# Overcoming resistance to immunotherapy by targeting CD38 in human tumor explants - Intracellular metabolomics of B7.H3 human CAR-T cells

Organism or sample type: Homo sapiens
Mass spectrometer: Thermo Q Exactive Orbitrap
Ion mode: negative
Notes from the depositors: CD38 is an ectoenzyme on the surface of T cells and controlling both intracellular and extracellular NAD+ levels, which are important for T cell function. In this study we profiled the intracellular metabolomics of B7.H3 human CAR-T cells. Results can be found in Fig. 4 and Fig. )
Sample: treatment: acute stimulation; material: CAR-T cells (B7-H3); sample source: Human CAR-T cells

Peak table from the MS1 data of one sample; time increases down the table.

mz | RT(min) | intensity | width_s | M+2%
78.959 | 10.93 | 6.4e5 | 19 | -
323.062 | 10.93 | 5.2e5 | 20 | -
213.051 | 10.93 | 4.8e5 | 9 | -
367.105 | 10.93 | 3.5e5 | 8 | -
252.924 | 10.93 | 3.3e5 | 13 | -
436.932 | 10.93 | 3.0e5 | 13 | -
527.008 | 10.93 | 2.7e5 | 9 | -
625.948 | 10.93 | 2.4e5 | 12 | -
263.040 | 10.93 | 2.4e5 | 26 | -
360.010 | 10.93 | 2.4e5 | 11 | -
221.012 | 10.93 | 2.0e5 | 14 | -
318.046 | 10.93 | 1.9e5 | 21 | -
392.903 | 10.93 | 1.9e5 | 15 | -
231.014 | 10.93 | 1.9e5 | 13 | -
136.040 | 10.93 | 1.9e5 | 20 | -
297.025 | 10.93 | 1.7e5 | 16 | -
199.024 | 10.93 | 1.6e5 | 50 | -
198.004 | 10.93 | 1.6e5 | 19 | -
708.024 | 10.93 | 1.6e5 | 9 | -
313.968 | 10.93 | 1.5e5 | 12 | -
254.913 | 10.93 | 1.5e5 | 11 | -
583.966 | 10.93 | 1.5e5 | 12 | -
170.993 | 10.95 | 1.0e6 | 13 | -
313.003 | 10.95 | 8.6e5 | 44 | -
288.949 | 10.95 | 5.7e5 | 15 | -
558.911 | 10.95 | 5.0e5 | 14 | -
124.988 | 10.95 | 4.9e5 | 12 | -
278.951 | 10.95 | 3.8e5 | 13 | -
140.983 | 10.95 | 3.4e5 | 12 | -
264.473 | 10.95 | 3.3e5 | 15 | -
427.036 | 10.95 | 3.2e5 | 13 | -
516.972 | 10.95 | 3.1e5 | 7 | -
293.051 | 10.95 | 3.1e5 | 23 | -
259.045 | 10.95 | 3.0e5 | 20 | -
257.041 | 10.95 | 2.8e5 | 13 | -
234.913 | 10.95 | 2.6e5 | 14 | -
431.046 | 10.95 | 2.4e5 | 14 | -
356.062 | 10.95 | 2.1e5 | 11 | -
154.014 | 10.95 | 1.6e5 | 55 | -
107.023 | 10.95 | 1.6e5 | 18 | -
366.927 | 10.95 | 1.5e5 | 15 | -
257.030 | 10.97 | 6.8e5 | 12 | -
461.057 | 10.97 | 6.2e5 | 11 | -
341.072 | 10.97 | 4.4e5 | 40 | -
243.014 | 10.97 | 2.9e5 | 18 | -
233.030 | 10.97 | 2.7e5 | 23 | -
195.029 | 10.97 | 2.4e5 | 12 | -
285.018 | 10.97 | 2.0e5 | 11 | -
549.937 | 10.97 | 1.9e5 | 18 | -
290.099 | 10.97 | 1.8e5 | 22 | -
169.014 | 10.97 | 1.8e5 | 30 | -
261.061 | 10.97 | 1.8e5 | 20 | -
549.952 | 10.97 | 1.7e5 | 12 | -
282.993 | 10.97 | 1.7e5 | 18 | -
543.943 | 10.97 | 1.6e5 | 16 | -
90.971 | 10.97 | 1.5e5 | 89 | -
445.053 | 10.99 | 1.3e6 | 12 | -
213.040 | 10.99 | 3.2e5 | 11 | -
289.032 | 10.99 | 2.9e5 | 11 | -
210.972 | 10.99 | 2.6e5 | 20 | -
421.062 | 10.99 | 1.8e5 | 12 | -
287.953 | 10.99 | 1.5e5 | 13 | -
185.009 | 11.01 | 1.2e6 | 11 | -
141.019 | 11.01 | 4.1e5 | 21 | -
367.051 | 11.01 | 3.7e5 | 12 | -
321.046 | 11.01 | 3.3e5 | 31 | -
307.030 | 11.01 | 2.8e5 | 13 | -
266.087 | 11.01 | 2.3e5 | 15 | -
281.051 | 11.01 | 2.1e5 | 19 | -
303.035 | 11.01 | 1.5e5 | 30 | -
201.004 | 11.03 | 7.0e5 | 12 | -
395.063 | 11.03 | 4.7e5 | 13 | -
194.905 | 11.03 | 2.8e5 | 13 | -
186.004 | 11.03 | 2.6e5 | 9 | -
465.088 | 11.03 | 1.9e5 | 10 | -
344.073 | 11.03 | 1.8e5 | 14 | -
170.997 | 11.03 | 1.7e5 | 22 | -
284.041 | 11.03 | 1.6e5 | 33 | -
146.993 | 11.05 | 4.8e5 | 7 | -
247.045 | 11.05 | 4.3e5 | 28 | -
273.025 | 11.05 | 4.3e5 | 21 | -
336.898 | 11.05 | 3.6e5 | 19 | -
305.062 | 11.05 | 3.1e5 | 12 | -
270.025 | 11.05 | 2.5e5 | 10 | -
181.025 | 11.05 | 2.4e5 | 9 | -
249.061 | 11.05 | 1.9e5 | 10 | -
380.063 | 11.05 | 1.8e5 | 28 | -
298.913 | 11.05 | 1.6e5 | 8 | -
466.942 | 11.06 | 4.6e5 | 9 | -
477.068 | 11.06 | 4.5e5 | 10 | -
346.055 | 11.06 | 2.8e5 | 24 | -
201.040 | 11.06 | 2.6e5 | 9 | -
425.038 | 11.08 | 1.0e6 | 5 | -
335.157 | 11.08 | 8.2e5 | 13 | -
149.009 | 11.08 | 4.6e5 | 12 | -
381.048 | 11.08 | 2.5e5 | 30 | -
349.021 | 11.08 | 2.3e5 | 14 | -
348.955 | 11.08 | 2.1e5 | 6 | -
311.061 | 11.08 | 1.9e5 | 16 | -
451.053 | 11.08 | 1.7e5 | 8 | -
